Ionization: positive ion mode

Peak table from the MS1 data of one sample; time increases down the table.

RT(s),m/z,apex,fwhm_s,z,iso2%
290,130.001,1.0e1,10,-,-
291,375.010,8.0e1,3,-,-
291,851.288,4.1e1,4,-,-
291,100.507,1.8e1,6,-,-
291,1656.288,4.1e1,3,-,-
291,817.228,3.4e1,4,-,-
291,865.180,9.4e0,4,-,-
292,130.966,6.1e1,4,-,-
292,815.179,4.9e1,3,-,-
292,840.195,2.2e1,4,-,-
293,177.061,4.6e1,5,-,-
293,414.066,4.2e1,3,-,-
294,111.983,7.3e0,5,-,-
295,158.005,2.8e1,9,-,-
296,303.885,9.6e0,4,-,-
299,112.021,4.2e1,13,-,-
299,110.020,2.9e1,5,-,-
299,171.990,1.6e1,4,-,-
299,102.025,1.3e1,4,-,-
299,139.985,8.7e0,3,-,-
299,241.910,5.1e0,6,-,-
300,700.197,7.8e1,4,-,-
300,772.180,1.9e1,6,-,-
301,112.016,3.3e1,12,-,-
301,186.963,7.9e1,4,-,-
302,141.004,9.5e0,7,-,-
302,142.959,7.1e0,11,-,-
303,565.155,3.0e1,5,-,-
303,100.510,1.3e1,7,-,-
305,100.508,1.5e1,3,-,-
306,113.967,4.7e1,8,-,-
306,155.000,1.9e1,4,-,-
306,110.020,3.5e1,11,-,-
307,184.977,2.4e1,4,-,-
307,100.016,6.1e0,3,-,-
307,149.957,1.5e1,3,-,-
309,143.962,1.3e1,8,-,-
309,130.015,7.1e0,3,-,-
311,113.014,1.2e1,5,-,-
313,102.025,1.5e1,5,-,-
313,145.927,1.3e1,8,-,-
314,393.184,1.0e1,3,-,-
315,201.002,1.1e1,4,-,-
316,112.014,3.6e1,6,-,-
316,263.966,3.0e1,5,-,-
316,158.002,3.2e1,4,-,-
317,141.962,5.1e1,4,-,-
317,515.123,4.8e1,5,-,-
318,492.125,7.7e1,2,-,-
318,633.073,6.8e1,4,-,-
318,525.133,7.0e1,3,-,-
318,898.160,1.1e1,4,-,-
319,1502.205,1.0e1,3,-,-
319,143.964,1.2e1,8,-,-
320,485.076,8.1e0,5,-,-
320,140.968,6.1e0,7,-,-
321,877.238,2.4e1,4,-,-
321,102.008,9.8e0,5,-,-
321,141.961,5.6e1,7,-,-
322,816.220,5.2e1,3,-,-
323,110.020,3.6e1,4,-,-
324,128.965,3.3e1,5,-,-
324,139.020,1.2e1,9,-,-
324,185.121,1.8e1,5,-,-
324,139.029,1.4e1,6,-,-
325,102.017,1.4e1,5,-,-
325,158.003,3.5e1,8,-,-
325,143.973,1.2e1,4,-,-
326,684.198,3.3e1,4,-,-
326,258.884,1.4e1,5,-,-
326,130.006,1.3e1,5,-,-
326,172.971,8.1e0,7,-,-
330,139.022,1.4e1,7,-,-
330,833.253,3.0e1,5,-,-
330,172.003,2.2e1,6,-,-
331,823.241,5.1e0,4,-,-
331,100.510,1.6e1,8,-,-
331,129.042,1.2e1,7,-,-
332,759.214,5.4e1,4,-,-
332,112.014,4.8e1,5,-,-
333,789.091,1.2e1,4,-,-
334,802.224,6.0e1,4,-,-
334,130.000,1.2e1,5,-,-
335,100.515,1.8e1,9,-,-
337,112.019,5.4e1,5,-,-
337,126.960,6.0e0,4,-,-
337,141.962,6.3e1,9,-,-
338,741.191,3.5e1,4,-,-
338,100.502,8.4e0,4,-,-
338,102.091,8.0e0,5,-,-
339,720.175,2.1e1,4,-,-
339,967.233,8.1e0,4,-,-
339,139.039,5.1e0,4,-,-
340,111.526,1.5e1,7,-,-
340,158.009,3.4e1,5,-,-
341,111.984,1.4e1,5,-,-
341,117.942,6.8e0,5,-,-
342,113.963,3.9e1,4,-,-
342,633.272,1.8e1,3,-,-
343,143.053,6.9e0,7,-,-
344,143.960,1.6e1,5,-,-
344,158.004,3.7e1,3,-,-
346,772.214,4.4e1,4,-,-
346,100.512,2.3e1,6,-,-
346,110.022,4.6e1,5,-,-
346,111.526,1.5e1,4,-,-
348,579.111,1.4e1,4,-,-
348,151.953,1.0e1,5,-,-
348,313.912,9.7e0,5,-,-
349,182.981,3.6e1,5,-,-
349,128.953,2.6e1,5,-,-
349,149.950,2.1e1,5,-,-
349,113.961,3.2e1,6,-,-
350,113.020,1.0e1,4,-,-
351,633.253,7.5e0,4,-,-
352,159.961,2.4e1,4,-,-
354,111.514,9.1e0,6,-,-
355,110.019,4.6e1,21,-,-
355,113.967,4.4e1,6,-,-
355,147.962,6.4e0,2,-,-
356,111.523,1.9e1,4,-,-
357,102.018,1.5e1,4,-,-
357,112.520,1.4e1,3,-,-
357,131.968,9.0e0,6,-,-
358,141.961,5.5e1,7,-,-
359,169.973,1.2e1,11,-,-
360,128.956,4.2e1,11,-,-
360,149.958,2.5e1,7,-,-
360,688.165,9.1e0,5,-,-
360,742.182,1.6e1,3,-,-
360,111.986,1.2e1,5,-,-
363,102.039,8.1e0,7,-,-
363,282.919,9.1e0,4,-,-
364,258.885,1.1e1,5,-,-
364,102.509,9.1e0,7,-,-
364,711.216,1.2e1,4,-,-
365,128.953,3.7e1,3,-,-
366,690.204,2.5e1,3,-,-
366,112.018,5.5e1,14,-,-
366,113.967,4.1e1,13,-,-
367,171.994,3.2e1,5,-,-
367,114.970,1.1e1,8,-,-
368,172.984,1.2e1,4,-,-
369,141.963,5.7e1,4,-,-
369,140.960,8.0e0,4,-,-
370,112.962,6.1e0,5,-,-
370,112.528,8.3e0,5,-,-
371,471.213,1.9e1,3,-,-
371,241.887,1.5e1,4,-,-
371,111.515,1.5e1,6,-,-
373,158.007,3.4e1,6,-,-
373,125.965,4.1e0,2,-,-
374,112.517,1.1e1,3,-,-
374,147.981,1.0e1,5,-,-
375,474.227,2.7e1,5,-,-
375,817.225,6.8e0,4,-,-
376,473.243,6.8e1,4,-,-
376,156.968,2.3e1,4,-,-
376,159.967,2.8e1,8,-,-
377,141.959,4.9e1,7,-,-
377,110.023,4.8e1,8,-,-
377,503.156,1.8e1,3,-,-
379,100.503,1.2e1,6,-,-
379,102.007,7.1e0,4,-,-
380,303.889,1.3e1,4,-,-
381,128.957,3.1e1,4,-,-
381,157.997,2.1e1,5,-,-
381,114.963,9.8e0,6,-,-
382,223.988,1.3e1,8,-,-
382,102.017,1.2e1,5,-,-
382,117.942,9.6e0,4,-,-
382,151.949,8.1e0,8,-,-
382,447.219,6.1e1,3,-,-
383,100.511,2.3e1,7,-,-
383,153.979,9.8e0,5,-,-
385,166.000,6.1e0,3,-,-
385,141.963,6.0e1,8,-,-
385,171.998,3.3e1,6,-,-
385,169.979,1.7e1,3,-,-
386,141.955,4.7e1,4,-,-
387,113.966,3.6e1,10,-,-
387,112.521,1.5e1,5,-,-
387,147.980,1.1e1,4,-,-
388,112.019,6.3e1,12,-,-
388,101.042,7.1e0,4,-,-
390,100.510,1.9e1,5,-,-
391,115.966,8.9e0,5,-,-
391,158.005,3.0e1,4,-,-
392,153.973,9.1e0,5,-,-
392,100.009,6.9e0,4,-,-
392,110.020,5.6e1,30,-,-
393,111.522,1.8e1,5,-,-
393,143.970,1.7e1,6,-,-
393,149.952,2.8e1,5,-,-
394,130.006,1.5e1,4,-,-
395,141.966,5.4e1,5,-,-
395,159.977,2.0e1,4,-,-
395,129.043,7.1e0,5,-,-
395,114.015,6.1e0,4,-,-
395,185.048,3.0e0,4,-,-
